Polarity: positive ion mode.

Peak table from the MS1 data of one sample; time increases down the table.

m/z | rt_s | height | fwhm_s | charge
131.971 | 85 | 3.0e0 | 4 | -
382.093 | 86 | 7.1e0 | 3 | -
209.949 | 86 | 3.0e0 | 4 | -
466.971 | 86 | 7.1e0 | 3 | -
114.976 | 87 | 8.1e0 | 4 | -
241.978 | 87 | 4.1e0 | 5 | -
128.038 | 87 | 3.0e0 | 3 | -
158.963 | 87 | 2.7e1 | 4 | -
104.109 | 87 | 1.3e1 | 13 | -
497.019 | 88 | 5.1e0 | 4 | -
257.952 | 89 | 2.1e1 | 4 | -
130.054 | 89 | 3.1e1 | 6 | -
123.010 | 89 | 1.7e1 | 4 | -
409.017 | 89 | 1.5e1 | 3 | -
126.055 | 89 | 1.3e1 | 3 | -
144.071 | 89 | 1.1e1 | 5 | -
314.978 | 89 | 5.1e0 | 6 | -
338.094 | 90 | 3.4e1 | 4 | -
111.012 | 90 | 3.2e1 | 4 | -
256.131 | 90 | 2.0e1 | 4 | -
406.143 | 90 | 1.8e1 | 5 | -
162.085 | 90 | 1.7e1 | 5 | -
451.996 | 90 | 1.6e1 | 4 | -
440.987 | 90 | 1.8e1 | 5 | -
291.959 | 90 | 1.4e1 | 4 | -
128.953 | 92 | 2.5e1 | 2 | -
116.079 | 92 | 5.3e0 | 4 | -
158.010 | 92 | 8.5e0 | 5 | -
115.040 | 92 | 8.1e0 | 4 | -
256.136 | 93 | 2.4e1 | 6 | -
246.133 | 93 | 4.1e0 | 5 | -
381.087 | 93 | 2.6e1 | 7 | -
273.941 | 93 | 4.1e0 | 4 | -
128.958 | 94 | 2.5e1 | 4 | -
159.969 | 94 | 7.1e0 | 4 | -
245.051 | 94 | 3.0e0 | 5 | -
130.970 | 95 | 3.4e1 | 14 | -
113.966 | 95 | 2.2e1 | 14 | -
360.144 | 95 | 8.5e0 | 3 | -
128.033 | 95 | 3.7e0 | 3 | -
120.071 | 96 | 8.1e0 | 4 | -
111.978 | 96 | 3.0e0 | 3 | -
211.963 | 96 | 2.1e1 | 5 | -
229.161 | 96 | 1.2e1 | 3 | -
257.966 | 97 | 7.2e0 | 3 | -
294.059 | 97 | 3.0e0 | 4 | -
170.085 | 97 | 1.7e1 | 3 | -
145.930 | 98 | 6.1e0 | 2 | -
230.177 | 98 | 2.0e0 | 6 | -
112.956 | 98 | 6.1e0 | 4 | -
160.106 | 98 | 5.1e0 | 3 | -
142.966 | 99 | 8.1e0 | 6 | -
428.047 | 99 | 3.0e0 | 6 | -
348.544 | 99 | 2.0e0 | 4 | -
182.084 | 100 | 1.7e1 | 6 | -
143.038 | 100 | 7.5e0 | 3 | -
538.153 | 100 | 7.2e0 | 4 | -
140.994 | 100 | 4.1e0 | 3 | -
127.043 | 101 | 1.6e1 | 3 | -
166.066 | 101 | 2.2e1 | 8 | -
139.011 | 101 | 8.7e0 | 4 | -
202.952 | 101 | 8.1e0 | 5 | -
158.014 | 102 | 5.1e0 | 3 | -
335.985 | 102 | 4.1e0 | 5 | -
193.933 | 103 | 9.1e0 | 3 | -
130.055 | 104 | 3.3e1 | 3 | -
409.097 | 104 | 5.1e0 | 4 | -
106.046 | 104 | 3.0e0 | 5 | -
202.972 | 104 | 3.0e0 | 5 | -
145.051 | 105 | 4.1e0 | 4 | -
114.975 | 105 | 8.6e0 | 7 | -
207.045 | 105 | 2.0e0 | 8 | -
644.169 | 106 | 1.1e1 | 9 | -
101.968 | 106 | 4.1e0 | 3 | -
128.957 | 106 | 2.4e1 | 10 | -
115.037 | 107 | 6.1e0 | 5 | -
159.963 | 107 | 5.1e0 | 8 | -
142.967 | 107 | 4.1e0 | 4 | -
281.061 | 107 | 8.1e0 | 7 | -
135.955 | 107 | 4.1e0 | 8 | -
278.572 | 108 | 6.1e0 | 4 | -
290.570 | 108 | 6.1e0 | 4 | -
208.953 | 108 | 4.1e0 | 4 | -
117.938 | 108 | 1.1e1 | 9 | -
148.058 | 108 | 8.1e0 | 9 | -
322.595 | 109 | 3.7e1 | 9 | 1
486.118 | 109 | 5.1e0 | 4 | -
115.963 | 109 | 5.1e0 | 4 | -
102.015 | 109 | 3.0e0 | 2 | -
323.087 | 109 | 2.3e1 | 4 | -
348.539 | 109 | 5.1e0 | 3 | -
271.975 | 109 | 3.0e0 | 6 | -
188.095 | 110 | 2.0e0 | 3 | -
149.025 | 110 | 4.1e0 | 4 | -
229.159 | 111 | 3.0e1 | 5 | -
205.124 | 112 | 1.0e1 | 3 | -
326.021 | 112 | 3.0e0 | 4 | -
213.985 | 113 | 2.4e1 | 4 | -
119.054 | 113 | 2.3e1 | 4 | -
137.078 | 113 | 2.2e1 | 3 | -
